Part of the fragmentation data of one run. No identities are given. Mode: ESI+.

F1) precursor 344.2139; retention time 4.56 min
112.988[4] 173.141[4] 201.102[5]
205.029[4] 212.943[5] 228.074[5]
240.235[18] 241.235[12] 247.241[5]
251.157[5] 263.071[5] 271.062[8]
297.076[4] 328.180[17] 329.188[8]
330.187[4] 342.181[12] 344.213[100]

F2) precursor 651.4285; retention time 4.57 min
94.075[4] 103.073[4] 149.025[5]
161.094[4] 220.132[4] 227.130[7]
249.138[6] 325.169[7] 337.161[8]
373.219[5] 435.192[4] 495.173[4]
631.383[4] 648.381[9] 649.270[4]
649.328[7] 649.370[10] 651.427[100]

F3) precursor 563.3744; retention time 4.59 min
183.138[2] 227.126[2] 275.205[2]
289.134[2] 333.204[2] 337.203[2]
363.215[2] 380.211[2] 387.246[2]
447.271[2] 448.276[2] 463.270[2]
505.244[2] 548.352[2] 560.327[4]
561.266[2] 561.339[17] 563.372[100]

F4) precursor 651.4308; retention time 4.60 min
123.038[4] 165.100[5] 214.093[6]
229.129[5] 272.078[5] 321.184[5]
324.075[5] 337.238[5] 377.198[5]
407.202[6] 437.007[11] 503.697[5]
512.258[5] 553.283[5] 649.354[14]
649.390[10] 649.430[8] 651.431[100]

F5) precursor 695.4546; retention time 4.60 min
99.106[7] 133.087[11] 137.060[6]
147.082[7] 184.063[6] 189.089[10]
240.992[6] 321.220[7] 326.163[7]
349.197[10] 396.220[8] 397.186[7]
414.292[6] 436.655[7] 535.368[9]
553.211[6] 692.414[12] 695.456[100]

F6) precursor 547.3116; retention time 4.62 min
125.059[16] 125.102[18] 163.080[15]
223.164[17] 227.130[30] 305.169[25]
322.115[18] 331.162[15] 341.191[15]
355.209[22] 367.288[16] 387.238[21]
388.207[16] 400.261[15] 511.297[24]
529.303[25] 544.306[19] 545.336[100]

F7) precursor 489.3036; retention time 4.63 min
93.065[3] 124.990[3] 133.085[3]
161.134[3] 169.060[3] 207.074[4]
211.124[4] 290.181[3] 319.192[5]
333.194[3] 339.131[3] 407.172[5]
417.220[3] 430.274[3] 455.340[3]
487.268[7] 487.308[7] 489.303[100]

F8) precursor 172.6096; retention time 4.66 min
93.068[6] 115.952[6] 127.045[12]
134.056[16] 151.080[11] 153.042[10]
155.975[6] 157.080[23] 164.084[7]
165.099[100]

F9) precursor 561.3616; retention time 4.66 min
83.046[28] 201.090[20] 211.129[27]
227.121[42] 263.124[40] 319.185[33]
407.245[19] 417.218[20] 419.276[23]
445.259[23] 447.284[26] 448.272[23]
503.300[36] 524.390[22] 546.382[20]
558.323[20] 559.242[22] 559.311[100]

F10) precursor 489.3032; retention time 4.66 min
95.084[6] 137.095[9] 151.119[8]
167.066[8] 176.098[7] 223.089[7]
224.956[8] 243.170[7] 248.134[6]
249.145[7] 285.132[8] 301.098[8]
354.057[7] 354.130[11] 355.680[9]
473.253[7] 487.301[17] 489.308[100]

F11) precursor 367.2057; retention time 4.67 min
79.056[11] 91.051[23] 105.033[48]
105.072[8] 113.063[8] 135.082[13]
153.091[9] 167.112[8] 181.108[14]
191.102[8] 203.128[8] 229.140[8]
234.136[11] 286.187[9] 307.145[8]
348.182[8] 365.223[9] 367.205[100]

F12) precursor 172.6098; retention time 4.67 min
127.112[11] 143.071[16] 149.071[28]
165.094[100]

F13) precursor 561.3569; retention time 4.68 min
99.043[5] 139.108[4] 151.114[7]
173.084[4] 279.156[4] 335.222[6]
349.205[4] 363.195[6] 375.218[6]
453.216[6] 455.264[6] 492.165[4]
504.345[4] 505.309[8] 541.312[4]
559.326[28] 559.375[7] 561.358[100]

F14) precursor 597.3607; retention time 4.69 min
101.061[9] 200.067[6] 203.061[7]
267.113[7] 293.173[13] 307.179[7]
335.227[6] 342.146[6] 353.238[6]
365.064[6] 385.157[6] 427.243[7]
441.256[7] 559.357[8] 581.379[6]
594.335[12] 595.347[31] 597.361[100]

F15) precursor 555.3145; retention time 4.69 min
107.090[11] 109.099[10] 121.103[12]
125.097[12] 131.078[10] 149.099[9]
165.125[14] 184.077[15] 191.119[10]
245.140[16] 255.176[10] 267.164[9]
367.256[10] 519.320[10] 537.347[13]
540.353[10] 553.326[26] 555.314[100]

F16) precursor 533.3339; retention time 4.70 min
143.072[21] 171.102[21] 184.073[75]
215.115[20] 235.090[24] 331.144[20]
335.256[24] 349.139[21] 355.186[25]
355.212[55] 373.227[29] 387.239[40]
393.233[28] 419.227[23] 515.317[70]
518.336[22] 531.306[39] 531.369[100]

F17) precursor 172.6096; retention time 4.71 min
118.043[9] 124.065[6] 131.072[8]
155.107[8] 156.143[9] 157.084[10]
165.097[100]

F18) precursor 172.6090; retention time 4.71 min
124.063[7] 128.062[10] 128.079[9]
131.929[7] 142.062[16] 146.058[12]
148.979[6] 150.016[8] 150.073[9]
153.092[7] 157.079[16] 159.055[7]
165.097[100] 167.949[8]

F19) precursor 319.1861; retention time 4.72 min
99.082[8] 132.070[8] 133.101[13]
138.107[7] 185.143[9] 199.083[6]
204.106[6] 253.210[13] 271.208[12]
272.147[6] 275.136[9] 277.153[6]
287.159[6] 301.179[13] 301.208[8]
317.172[6] 317.204[13] 319.186[100]

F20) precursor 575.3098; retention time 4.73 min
125.099[70] 165.089[33] 171.101[61]
213.115[44] 227.125[100] 245.139[42]
329.177[32] 337.231[31] 369.193[55]
383.208[31] 387.206[88] 400.235[32]
401.212[76] 415.230[38] 539.294[86]
557.303[65] 572.444[34] 573.299[68]

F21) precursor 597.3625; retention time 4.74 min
209.076[4] 227.127[4] 239.170[4]
278.200[3] 293.171[5] 309.204[4]
375.215[3] 409.175[5] 437.215[7]
439.235[5] 577.380[4] 579.314[4]
579.354[4] 581.326[3] 594.330[9]
595.301[11] 595.348[45] 597.361[100]

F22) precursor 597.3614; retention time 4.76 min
141.093[6] 227.132[4] 306.168[4]
308.260[3] 326.132[4] 351.218[5]
353.216[4] 409.195[6] 476.311[4]
484.274[4] 497.370[4] 559.360[3]
579.339[4] 594.291[6] 594.331[8]
594.397[4] 595.345[35] 597.360[100]

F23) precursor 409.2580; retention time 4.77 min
79.056[42] 93.070[41] 99.043[38]
143.080[47] 159.115[66] 187.103[41]
197.077[38] 209.083[50] 241.162[38]
243.176[38] 283.085[45] 286.176[44]
308.219[38] 309.147[42] 323.116[61]
337.148[50] 351.228[53] 407.242[100]

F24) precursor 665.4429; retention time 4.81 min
123.045[5] 263.080[8] 279.163[5]
343.203[6] 351.208[5] 379.209[5]
403.182[4] 436.168[5] 465.248[6]
495.239[5] 609.362[5] 627.346[7]
643.322[5] 656.416[5] 663.325[5]
663.362[7] 663.411[8] 665.445[100]

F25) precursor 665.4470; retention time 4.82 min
80.055[4] 125.094[4] 135.081[6]
189.112[4] 333.197[6] 335.218[4]
347.185[4] 351.215[4] 363.186[5]
434.316[4] 452.802[4] 457.252[6]
617.339[4] 627.365[4] 662.395[5]
663.315[8] 663.388[11] 665.443[100]

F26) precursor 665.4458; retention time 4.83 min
163.110[3] 167.105[3] 197.085[4]
209.131[2] 227.060[3] 333.219[4]
348.186[3] 351.217[2] 355.234[2]
387.213[3] 459.269[3] 469.229[2]
501.304[2] 509.290[3] 650.334[2]
663.338[4] 663.413[13] 665.443[100]

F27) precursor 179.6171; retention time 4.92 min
121.073[6] 133.099[7] 135.117[5]
156.087[9] 157.082[10] 157.978[6]
164.088[9] 171.096[21] 172.106[100]
178.081[7]

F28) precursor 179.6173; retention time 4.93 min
112.059[4] 144.084[5] 150.080[4]
156.080[4] 157.049[6] 163.847[4]
172.106[100] 178.035[5]

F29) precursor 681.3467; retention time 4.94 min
227.131[6] 270.176[7] 283.188[7]
311.079[6] 321.214[7] 327.210[8]
338.198[7] 354.155[6] 364.661[6]
410.196[8] 413.751[7] 493.238[14]
509.203[7] 649.303[6] 663.391[8]
679.348[19] 679.418[17] 681.343[100]

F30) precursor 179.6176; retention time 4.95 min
121.110[4] 140.065[5] 143.070[5]
155.078[7] 156.044[5] 156.079[6]
164.093[14] 171.097[5] 171.949[5]
172.002[7] 172.105[100] 173.115[8]
174.937[3] 175.028[4]

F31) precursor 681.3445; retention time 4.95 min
93.074[6] 117.071[8] 143.111[8]
177.126[6] 227.126[8] 284.157[6]
345.208[9] 359.061[6] 425.150[6]
479.146[5] 493.242[9] 661.396[6]
662.405[6] 678.345[6] 679.339[25]
679.413[21] 679.484[7] 681.347[100]

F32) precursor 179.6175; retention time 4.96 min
84.997[4] 105.039[3] 118.067[4]
120.091[2] 124.031[2] 128.019[4]
135.056[4] 138.064[3] 149.072[3]
156.082[5] 158.023[3] 162.058[5]
163.055[2] 164.092[8] 168.057[3]
171.076[4] 171.099[4] 172.106[100]

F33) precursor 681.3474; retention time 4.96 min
124.121[10] 149.139[10] 152.035[11]
201.094[12] 212.134[10] 223.150[10]
227.166[10] 246.074[12] 249.113[24]
283.164[12] 301.105[11] 493.247[16]
512.334[12] 623.408[10] 678.361[10]
679.330[42] 679.414[42] 681.345[100]

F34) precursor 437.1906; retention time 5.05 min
109.066[4] 121.094[5] 125.093[7]
159.075[4] 177.167[4] 183.174[4]
197.119[5] 199.110[4] 205.202[4]
303.116[5] 361.207[4] 361.678[4]
382.687[4] 415.245[4] 418.280[5]
432.186[4] 435.278[23] 437.195[100]

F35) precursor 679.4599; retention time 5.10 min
175.134[2] 184.071[1] 211.099[1]
227.126[1] 267.121[1] 335.221[1]
367.199[1] 369.194[1] 435.200[1]
453.250[1] 503.323[1] 601.349[1]
641.358[2] 676.389[1] 676.513[1]
677.359[3] 677.447[1] 679.459[100]

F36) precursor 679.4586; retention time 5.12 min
184.073[1] 335.217[1] 415.233[1]
437.267[1] 471.254[1] 473.250[1]
493.237[1] 621.442[1] 659.361[1]
660.349[1] 669.725[1] 676.380[1]
676.432[1] 676.487[1] 677.307[1]
677.352[2] 677.405[2] 679.459[100]

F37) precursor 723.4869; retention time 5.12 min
153.057[3] 175.111[2] 185.080[2]
196.130[2] 229.131[3] 304.193[2]
337.166[2] 351.178[2] 369.185[3]
409.217[3] 437.181[2] 451.272[2]
567.239[3] 618.370[2] 721.367[7]
721.411[7] 721.453[6] 723.488[100]

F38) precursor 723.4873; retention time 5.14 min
103.077[3] 119.086[4] 184.073[6]
209.032[2] 353.238[2] 391.118[2]
409.288[2] 432.235[2] 433.325[3]
443.733[2] 463.448[3] 532.237[2]
675.008[2] 688.424[3] 720.397[6]
721.369[10] 721.440[5] 723.486[100]

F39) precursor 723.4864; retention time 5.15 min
122.036[3] 184.086[4] 213.114[6]
227.132[3] 239.143[5] 253.156[3]
277.150[4] 344.248[3] 397.223[3]
407.229[4] 447.251[3] 611.365[3]
703.436[3] 720.405[6] 720.507[3]
721.388[5] 721.420[5] 723.485[100]

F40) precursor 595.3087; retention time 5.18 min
163.115[4] 217.068[4] 227.133[5]
231.123[5] 281.136[5] 309.096[4]
349.199[4] 367.214[5] 407.204[5]
407.249[7] 437.214[7] 575.317[4]
592.365[6] 592.418[4] 593.300[9]
593.330[12] 593.374[15] 595.307[100]

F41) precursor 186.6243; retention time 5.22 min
119.066[5] 140.949[10] 150.099[6]
155.037[7] 155.070[8] 156.077[9]
158.919[5] 163.086[8] 163.155[5]
174.092[5] 179.116[100]

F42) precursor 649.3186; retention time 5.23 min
95.087[7] 155.078[8] 185.090[9]
190.115[7] 249.107[17] 249.172[7]
335.175[11] 335.220[14] 425.250[8]
456.761[7] 461.215[14] 467.322[8]
521.350[8] 613.358[12] 632.348[8]
647.341[14] 647.418[20] 649.323[100]

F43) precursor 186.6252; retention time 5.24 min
119.038[3] 142.100[3] 146.963[3]
150.079[4] 151.057[5] 171.091[7]
174.090[4] 179.003[4] 179.113[100]
180.115[4] 185.106[2]

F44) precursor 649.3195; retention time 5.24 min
129.084[5] 158.091[6] 212.099[6]
213.109[9] 214.110[6] 235.125[6]
249.102[5] 284.103[7] 307.185[7]
311.143[5] 335.166[14] 439.262[7]
459.399[6] 461.189[7] 646.352[6]
647.342[10] 647.399[17] 649.319[100]

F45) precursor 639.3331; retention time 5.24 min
133.099[10] 151.122[8] 195.138[8]
201.162[9] 227.124[13] 259.083[9]
290.207[10] 357.152[8] 437.213[8]
451.218[10] 461.290[8] 503.350[8]
613.355[8] 636.336[16] 636.411[8]
637.324[16] 637.386[25] 639.340[100]

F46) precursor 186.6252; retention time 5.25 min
113.955[4] 123.005[3] 127.168[6]
142.091[4] 149.072[4] 155.075[4]
156.073[4] 164.108[5] 165.097[4]
166.094[4] 171.101[10] 172.106[5]
174.081[4] 179.113[100] 180.121[4]

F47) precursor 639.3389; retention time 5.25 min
115.073[15] 123.078[7] 145.103[8]
163.113[7] 171.094[5] 267.140[5]
316.217[5] 325.223[5] 399.243[5]
415.253[5] 420.664[5] 451.229[6]
455.276[5] 609.335[8] 636.363[11]
637.367[16] 637.421[8] 639.338[100]

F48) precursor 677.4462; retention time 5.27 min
127.113[4] 141.055[5] 150.137[4]
163.110[7] 184.073[10] 335.170[5]
350.229[4] 357.188[7] 378.230[4]
397.222[4] 443.321[5] 597.298[4]
620.043[5] 635.318[4] 657.356[7]
675.341[6] 675.421[5] 677.446[100]

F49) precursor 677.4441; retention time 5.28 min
123.110[5] 127.109[4] 141.126[5]
159.102[4] 167.110[5] 179.142[6]
184.078[15] 209.111[5] 249.125[4]
352.272[5] 365.199[8] 525.301[6]
599.743[5] 674.328[8] 674.365[9]
674.468[6] 675.391[16] 677.445[100]

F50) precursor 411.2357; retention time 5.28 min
99.052[12] 109.100[18] 145.093[10]
150.131[10] 159.117[14] 201.170[14]
209.134[17] 215.176[16] 219.193[10]
229.074[9] 248.100[10] 365.156[9]
369.148[12] 387.148[14] 393.354[14]
395.297[11] 405.167[15] 411.231[100]

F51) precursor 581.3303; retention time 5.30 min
98.105[5] 101.059[23] 102.063[7]
163.109[7] 164.106[5] 227.123[6]
227.147[10] 233.185[6] 402.223[6]
409.218[11] 490.305[5] 544.380[5]
567.344[6] 578.342[12] 578.852[8]
579.172[5] 579.353[51] 581.329[100]

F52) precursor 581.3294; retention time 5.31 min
101.063[12] 109.102[5] 125.094[5]
193.087[5] 227.122[6] 263.075[5]
267.169[6] 282.287[5] 381.219[7]
383.250[5] 393.236[12] 412.264[5]
444.360[6] 521.305[5] 578.333[5]
578.374[11] 579.351[33] 581.327[100]

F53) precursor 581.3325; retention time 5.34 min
85.063[4] 101.067[6] 109.098[6]
151.110[7] 184.073[5] 331.232[5]
369.227[5] 393.216[6] 394.228[6]
403.245[5] 409.218[7] 411.243[7]
539.317[5] 545.377[6] 565.430[5]
578.388[5] 579.350[19] 581.334[100]

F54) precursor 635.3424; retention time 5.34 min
125.092[10] 143.106[11] 153.090[15]
155.104[13] 181.124[11] 198.077[10]
249.108[20] 267.120[10] 270.163[10]
317.208[10] 319.188[10] 334.736[10]
335.161[10] 457.188[11] 547.353[11]
617.370[10] 633.348[25] 635.341[100]

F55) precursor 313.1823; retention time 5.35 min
85.103[14] 91.054[27] 149.132[12]
159.012[21] 193.124[11] 257.236[11]
259.200[13] 277.213[14] 279.225[15]
293.215[19] 293.247[12] 294.216[15]
295.180[13] 295.227[26] 296.222[16]
299.061[12] 311.257[11] 313.187[100]

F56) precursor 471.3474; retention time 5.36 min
97.102[14] 135.118[14] 137.134[27]
161.050[16] 199.148[16] 277.005[50]
286.147[16] 351.125[12] 369.139[26]
387.149[41] 405.156[100] 423.175[84]
428.180[44] 453.333[19] 468.299[25]
468.793[19] 469.337[15] 471.341[65]

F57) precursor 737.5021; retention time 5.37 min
111.081[2] 151.110[1] 167.112[2]
229.141[2] 245.064[1] 351.221[2]
352.209[1] 358.672[2] 399.229[2]
427.707[2] 445.212[3] 455.244[2]
541.341[4] 578.363[2] 734.439[2]
735.417[2] 735.469[2] 737.501[100]

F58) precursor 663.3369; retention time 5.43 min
99.034[4] 184.075[5] 195.115[4]
227.126[9] 249.108[4] 295.232[5]
307.162[7] 364.223[4] 403.257[4]
437.217[12] 475.223[5] 489.240[5]
493.241[7] 613.329[6] 627.352[6]
661.310[8] 661.363[4] 663.336[100]

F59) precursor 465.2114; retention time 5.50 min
84.049[6] 159.071[8] 159.117[6]
175.127[5] 245.154[7] 277.002[13]
385.218[8] 385.292[100] 386.300[22]
389.434[7] 395.263[5] 419.170[11]
437.183[7] 440.154[6] 442.187[13]
445.337[7] 460.231[6] 462.304[7]

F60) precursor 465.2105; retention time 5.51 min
135.111[7] 145.067[6] 149.130[6]
158.093[6] 220.142[7] 240.992[7]
277.007[9] 385.291[100] 386.296[16]
397.118[6] 401.162[10] 419.181[23]
424.247[6] 437.191[8] 445.334[6]
458.151[7] 462.243[7] 463.298[6]
